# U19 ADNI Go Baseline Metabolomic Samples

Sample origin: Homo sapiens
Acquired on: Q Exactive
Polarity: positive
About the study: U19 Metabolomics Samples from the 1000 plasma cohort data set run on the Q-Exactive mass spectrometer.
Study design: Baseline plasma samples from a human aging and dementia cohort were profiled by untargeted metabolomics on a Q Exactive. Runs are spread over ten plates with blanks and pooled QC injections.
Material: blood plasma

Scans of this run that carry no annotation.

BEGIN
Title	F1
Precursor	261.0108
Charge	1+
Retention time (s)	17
ProductMz|Abundance
72.081|4
80.948|100
82.945|37
84.081|2
85.029|3
97.029|2
118.086|4
130.086|3
132.077|3
135.003|44
198.112|2
203.052|3
216.123|8
244.118|7
END

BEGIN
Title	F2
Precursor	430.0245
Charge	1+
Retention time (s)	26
ProductMz|Abundance
52.992|5
60.087|5
80.948|11
104.992|14
116.992|14
196.034|88
197.037|14
221.003|33
250.040|8
372.066|100
373.068|8
END

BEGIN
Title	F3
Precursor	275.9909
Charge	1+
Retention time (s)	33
ProductMz|Abundance
80.948|2
116.071|3
196.034|100
197.038|11
253.880|2
275.991|17
END

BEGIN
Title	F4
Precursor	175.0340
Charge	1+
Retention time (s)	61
ProductMz|Abundance
55.935|13
63.026|4
76.094|4
88.969|7
90.948|7
97.008|25
100.076|5
106.992|57
107.951|7
125.003|100
125.961|14
128.951|75
135.945|35
139.898|5
146.961|28
148.019|7
148.075|5
148.850|5
151.937|10
153.956|13
158.003|40
158.962|6
158.973|5
166.030|6
175.034|39
END

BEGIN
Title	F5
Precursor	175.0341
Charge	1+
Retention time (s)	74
ProductMz|Abundance
51.908|3
51.976|3
53.052|4
55.935|12
66.068|4
72.081|7
78.997|5
88.969|10
90.948|10
97.008|26
106.992|58
107.951|8
114.972|5
125.003|100
125.961|8
128.951|65
129.091|6
130.008|5
130.078|4
133.927|9
135.945|25
146.060|10
146.961|38
148.018|7
151.937|12
153.956|7
158.003|40
158.961|7
175.034|30
END

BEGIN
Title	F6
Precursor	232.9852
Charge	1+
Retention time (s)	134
ProductMz|Abundance
75.969|3
78.938|3
96.922|4
97.065|3
105.871|3
111.081|4
125.936|11
135.081|4
153.029|92
154.032|8
164.920|13
197.990|4
214.270|4
223.804|4
232.985|100
END

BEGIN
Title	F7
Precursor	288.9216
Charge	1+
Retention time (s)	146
ProductMz|Abundance
90.977|100
164.920|16
220.935|26
269.866|5
END

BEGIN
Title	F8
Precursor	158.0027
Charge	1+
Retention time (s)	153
ProductMz|Abundance
55.935|34
70.066|4
70.958|4
72.081|16
72.938|16
78.998|16
88.969|7
89.940|2
90.948|16
90.977|28
95.086|2
97.008|50
98.097|8
106.992|82
107.951|9
111.969|5
113.964|68
114.092|3
114.972|4
125.003|100
125.961|9
128.951|50
130.008|3
131.974|27
135.945|28
141.138|3
141.959|5
146.961|19
149.984|4
153.956|10
END

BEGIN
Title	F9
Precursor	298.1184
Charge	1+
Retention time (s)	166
ProductMz|Abundance
76.077|5
80.948|8
82.945|6
89.060|5
90.977|7
96.038|6
266.092|12
298.118|100
END

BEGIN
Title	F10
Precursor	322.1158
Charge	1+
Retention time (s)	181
ProductMz|Abundance
50.939|4
57.937|3
66.057|4
66.076|4
78.072|4
80.948|6
82.955|4
90.108|4
90.977|5
113.060|23
131.136|4
139.942|5
174.835|5
239.105|7
252.090|5
255.057|48
255.247|5
256.061|5
322.115|100
END

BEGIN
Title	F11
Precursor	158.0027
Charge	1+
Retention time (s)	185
ProductMz|Abundance
55.935|32
59.050|14
70.066|6
71.050|3
72.081|24
72.938|10
78.998|17
81.070|2
88.969|6
90.948|10
90.977|45
97.008|49
97.065|2
98.097|17
100.113|4
106.992|97
107.951|7
111.969|7
112.076|3
113.964|44
114.092|2
114.128|4
117.960|2
125.003|100
125.961|5
128.951|39
130.008|4
131.974|21
135.945|21
141.139|4
141.959|4
146.961|15
148.018|3
149.985|3
153.956|7
158.003|3
END

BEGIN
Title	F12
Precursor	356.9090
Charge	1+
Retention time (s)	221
ProductMz|Abundance
54.944|4
60.887|5
60.908|5
64.978|7
79.894|5
80.949|6
90.977|100
96.922|10
144.116|6
164.921|6
220.934|72
269.095|7
283.087|6
288.921|28
330.894|8
END

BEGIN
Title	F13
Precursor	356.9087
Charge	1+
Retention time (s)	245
ProductMz|Abundance
69.071|4
80.948|11
82.945|6
90.977|100
93.071|4
96.922|6
148.865|4
158.182|4
161.838|4
164.921|7
183.087|4
220.934|54
256.041|4
288.922|16
353.773|7
END

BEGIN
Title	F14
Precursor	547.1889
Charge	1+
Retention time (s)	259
ProductMz|Abundance
64.978|4
80.948|12
82.962|3
88.040|100
90.977|10
128.953|9
153.079|3
158.964|5
167.083|3
192.102|58
193.105|12
216.922|7
226.951|5
343.765|4
361.009|4
434.800|4
544.929|4
END

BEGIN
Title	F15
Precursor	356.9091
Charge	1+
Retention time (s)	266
ProductMz|Abundance
53.020|4
70.001|4
80.948|17
82.945|4
86.012|4
90.977|100
96.922|8
130.079|4
186.021|5
210.182|4
215.097|4
220.934|58
253.878|4
254.898|5
288.922|20
END

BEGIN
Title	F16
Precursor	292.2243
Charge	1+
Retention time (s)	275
ProductMz|Abundance
58.951|5
80.948|30
82.945|7
90.977|26
156.987|11
164.920|8
254.147|8
292.224|100
END

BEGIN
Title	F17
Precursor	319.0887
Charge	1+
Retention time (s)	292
ProductMz|Abundance
60.992|3
61.885|3
74.060|3
80.948|14
88.076|3
90.977|9
107.906|3
184.888|4
197.189|4
251.101|100
252.104|15
270.278|18
271.282|8
301.214|4
END

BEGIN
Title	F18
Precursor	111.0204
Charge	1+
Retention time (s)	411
ProductMz|Abundance
69.045|7
70.029|3
70.066|8
72.938|4
74.955|2
83.061|8
87.004|100
88.005|81
89.002|42
90.948|3
93.045|3
96.010|12
97.010|58
98.008|24
END

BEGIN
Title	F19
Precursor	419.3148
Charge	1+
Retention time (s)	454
ProductMz|Abundance
57.071|51
71.086|100
72.089|3
85.102|42
86.105|3
149.023|92
150.027|5
151.027|2
167.034|3
247.833|2
304.926|2
394.660|2
406.390|2
END

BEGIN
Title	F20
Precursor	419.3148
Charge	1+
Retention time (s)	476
ProductMz|Abundance
57.071|37
71.086|71
72.089|2
77.025|2
85.102|41
86.105|4
149.023|100
150.026|11
167.033|2
257.788|2
265.702|2
386.843|3
399.400|2
406.075|2
END

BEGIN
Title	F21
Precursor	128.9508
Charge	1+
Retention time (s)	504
ProductMz|Abundance
77.999|7
84.081|3
86.007|7
87.004|100
88.953|3
96.010|12
111.969|6
112.967|4
113.964|70
END

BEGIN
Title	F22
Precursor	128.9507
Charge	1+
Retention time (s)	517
ProductMz|Abundance
77.999|7
84.081|2
86.007|6
87.004|100
96.010|12
97.008|3
111.968|5
113.964|68
END

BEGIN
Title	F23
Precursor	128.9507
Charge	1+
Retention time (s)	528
ProductMz|Abundance
57.071|5
67.055|5
70.943|7
71.930|8
72.087|5
74.024|9
77.999|13
78.998|24
82.066|14
84.045|56
84.081|56
85.029|5
85.065|8
86.007|10
86.993|12
87.004|87
87.056|10
88.953|25
89.940|10
96.010|16
97.008|100
100.025|31
102.013|8
102.022|12
105.004|29
105.955|9
106.004|8
106.963|8
107.001|6
107.951|16
111.969|9
113.964|54
118.035|12
120.024|29
123.965|5
125.961|10
END
